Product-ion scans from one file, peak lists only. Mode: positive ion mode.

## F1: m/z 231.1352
mzs = [166.0873,137.0468,133.0868,129.1031,121.0846,120.0816,104.0576,103.0548,102.0554,93.0706,91.0550,79.0551,77.0393,60.0459]
intensities = [164,98,49,179,60,1000,41,633,68,57,78,67,252,34]

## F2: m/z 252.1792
mzs = [166.0873,133.0868,129.1031,121.0846,120.0816,104.0576,103.0548,102.0554,93.0706,91.0550,89.0603,84.9605,84.0815,84.0451,79.0551,77.0393,72.0814,70.0657,57.0709]
intensities = [164,49,179,60,1000,41,633,68,57,78,84,580,420,78,67,252,242,532,34]

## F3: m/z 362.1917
mzs = [166.0873,137.0468,133.0868,129.1031,121.0846,120.0816,104.0576,103.0548,102.0554,93.0706,86.0971,84.0815,79.0551,77.0393,70.0657,60.0459]
intensities = [164,98,49,179,60,1000,41,633,68,57,677,420,67,252,532,34]

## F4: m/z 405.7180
mzs = [166.0873,137.0468,129.1031,121.0846,120.0816,104.0576,103.0548,93.0706,91.0550,79.0551,77.0393,60.0459]
intensities = [164,98,179,60,1000,41,633,57,78,67,252,34]

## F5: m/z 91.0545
mzs = [91.0550,84.9605,79.0551,77.0393]
intensities = [135,1000,115,434]

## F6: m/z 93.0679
mzs = [93.0706,91.0550,89.0603,87.1002,86.0971,84.9605,84.0815,79.0551,77.0393,70.0657,60.0459,57.0709]
intensities = [84,116,124,31,1000,857,621,99,372,786,50,51]

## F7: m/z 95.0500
mzs = [93.0706,91.0550,84.9605,79.0551,77.0393]
intensities = [98,135,1000,115,434]

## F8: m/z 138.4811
mzs = [100.9330,97.9697,96.9621,95.9744,56.9429]
intensities = [130,1000,52,35,438]

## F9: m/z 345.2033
mzs = [133.0868,84.9604,57.0706]
intensities = [38,1000,57]

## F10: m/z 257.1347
mzs = [229.9062,185.9124,155.9019,129.1030,110.0716,84.9604,84.0815,70.0657,68.9828]
intensities = [92,64,150,46,53,1000,501,103,136]

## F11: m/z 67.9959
mzs = [56.9429]
intensities = [1000]

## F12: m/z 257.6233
mzs = [129.1030,110.0716,85.0840,84.0815,70.0657]
intensities = [92,105,32,1000,206]

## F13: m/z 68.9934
mzs = [68.9940,56.9429,55.9354]
intensities = [50,1000,42]

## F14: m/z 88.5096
mzs = [68.9941,56.9429]
intensities = [56,1000]

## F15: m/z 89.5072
mzs = [72.9379,68.9941,56.9429,55.9353]
intensities = [151,56,1000,53]

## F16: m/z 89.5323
mzs = [68.9940,56.9429]
intensities = [50,1000]

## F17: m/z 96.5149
mzs = [89.5070,84.9604,68.9940]
intensities = [37,1000,61]

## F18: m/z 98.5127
mzs = [96.9619,95.9743,72.9379,68.9940,56.9429,55.9354]
intensities = [99,84,171,50,1000,42]

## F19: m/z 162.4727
mzs = [141.9605,113.9647,100.9329,98.9665,97.9697,96.9619,95.9745,84.9604,72.9378,56.9429]
intensities = [36,34,127,33,1000,45,37,356,82,436]

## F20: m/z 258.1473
mzs = [229.9062,185.9124,155.9019,129.1030,110.0716,84.9604,84.0815,70.0657,68.9828,66.0197]
intensities = [92,64,150,46,53,1000,501,103,136,42]

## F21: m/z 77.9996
mzs = [72.9378,68.9939,56.9429]
intensities = [188,52,1000]

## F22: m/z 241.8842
mzs = [172.8638,89.5067]
intensities = [1000,129]

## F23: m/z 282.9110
mzs = [89.5067,68.9941]
intensities = [588,1000]

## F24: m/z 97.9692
mzs = [97.9697,56.9429]
intensities = [1000,438]

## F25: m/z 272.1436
mzs = [229.9062,185.9124,155.9019,129.1030,110.0716,84.9604,84.0815,70.0657,68.9828,66.0197]
intensities = [92,64,150,46,53,1000,501,103,136,42]

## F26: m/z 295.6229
mzs = [229.9062,185.9124,155.9019,129.1030,110.0716,84.9604,84.0815,70.0657,68.9828]
intensities = [92,64,150,46,53,1000,501,103,136]

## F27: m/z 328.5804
mzs = [229.9062,185.9124,155.9019,110.0716,84.9604,84.0815,70.0657,68.9828,66.0197]
intensities = [92,64,150,53,1000,501,103,136,42]

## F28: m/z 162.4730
mzs = [141.9604,100.9330,97.9696,95.9743,84.9604,72.9379,56.9429]
intensities = [34,137,1000,33,312,141,426]

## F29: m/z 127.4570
mzs = [101.9405,96.9619,84.9604,72.9380,55.9353]
intensities = [63,326,1000,447,178]

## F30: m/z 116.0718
mzs = [97.9700,87.0444,83.0597,58.0670]
intensities = [1000,268,321,185]

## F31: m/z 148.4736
mzs = [101.9407,96.9619,72.9379,55.9353]
intensities = [137,711,1000,402]

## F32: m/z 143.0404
mzs = [113.9647,100.9330,97.9697,96.9618,72.9379,56.9429,55.9352]
intensities = [48,164,1000,121,165,417,64]

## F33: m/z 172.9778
mzs = [100.9330,96.9618,72.9380]
intensities = [927,694,1000]

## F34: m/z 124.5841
mzs = [85.0843,84.0816,72.0819,70.0657]
intensities = [38,1000,35,229]

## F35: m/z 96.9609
mzs = [96.9618,72.9379,56.9429,55.9353]
intensities = [286,408,1000,158]

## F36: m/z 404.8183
mzs = [102.1291,101.9405,89.0606,57.0706]
intensities = [38,1000,502,158]

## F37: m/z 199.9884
mzs = [102.1285,89.0608,57.0711]
intensities = [120,1000,338]

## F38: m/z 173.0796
mzs = [100.9334,97.9697,84.9604,57.0708,56.9426]
intensities = [71,712,1000,44,281]

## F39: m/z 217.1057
mzs = [102.1286,89.0607,57.0709]
intensities = [258,1000,632]

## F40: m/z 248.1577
mzs = [130.0876,84.0816,72.0819]
intensities = [40,1000,35]

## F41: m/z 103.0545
mzs = [103.0547,93.0705,91.0549,84.9604,79.0551,77.0394]
intensities = [1000,91,122,922,109,389]

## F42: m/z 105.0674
mzs = [103.0547,93.0705,91.0549,89.0604,86.0971,84.9604,84.0816,79.0551,77.0394,72.0814,60.0457,57.0708]
intensities = [821,75,100,98,1000,757,558,89,319,337,47,57]

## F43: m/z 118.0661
mzs = [104.0576,103.0547,93.0705,91.0549,84.9604,79.0551,77.0394]
intensities = [65,1000,91,122,922,109,389]

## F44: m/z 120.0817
mzs = [120.0816,104.0576,103.0547,93.0705,91.0549,84.9604,79.0551,77.0394]
intensities = [1000,40,624,57,76,575,68,242]

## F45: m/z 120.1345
mzs = [104.0576,103.0547,93.0705,91.0549,89.0604,84.9604,84.0816,79.0551,77.0394,60.0457]
intensities = [65,1000,91,122,119,922,680,109,389,57]

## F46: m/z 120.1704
mzs = [104.0576,103.0547,102.0556,93.0705,91.0549,89.0604,86.0971,84.9604,84.0816,79.0551,77.0394,74.0607,72.0814,70.0658,60.0457,57.0708]
intensities = [53,821,69,75,100,98,1000,757,558,89,319,34,337,723,47,57]

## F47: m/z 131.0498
mzs = [121.0848,120.0816,104.0576,103.0547,93.0705,91.0549,84.9604,79.0551,77.0394]
intensities = [60,1000,40,624,57,76,575,68,242]

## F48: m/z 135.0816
mzs = [133.0866,129.1031,121.0848,120.0816,110.0719,104.0576,103.0547,93.0705,91.0549,89.0604,86.0971,84.9604,84.0816,79.0551,77.0394,72.0814,70.0658,60.0457,57.0708]
intensities = [50,183,60,1000,108,40,624,57,76,74,759,575,424,68,242,256,549,36,43]

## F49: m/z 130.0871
mzs = [130.0876,84.0816]
intensities = [40,1000]

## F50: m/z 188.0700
mzs = [166.0873,137.0468,133.0868,121.0846,120.0816,104.0576,103.0548,93.0706,91.0550,84.9605,79.0551,77.0393,60.0459]
intensities = [164,86,49,60,1000,41,633,57,78,580,67,252,34]

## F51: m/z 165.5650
mzs = [137.0469,133.0866,129.1031,121.0848,120.0816,104.0576,103.0547,102.0556,93.0705,91.0549,89.0604,86.0971,84.9604,84.0816,79.0551,77.0394,72.0814,70.0658,60.0457,57.0708]
intensities = [107,50,183,60,1000,40,624,52,57,76,74,759,575,424,68,242,256,549,36,43]
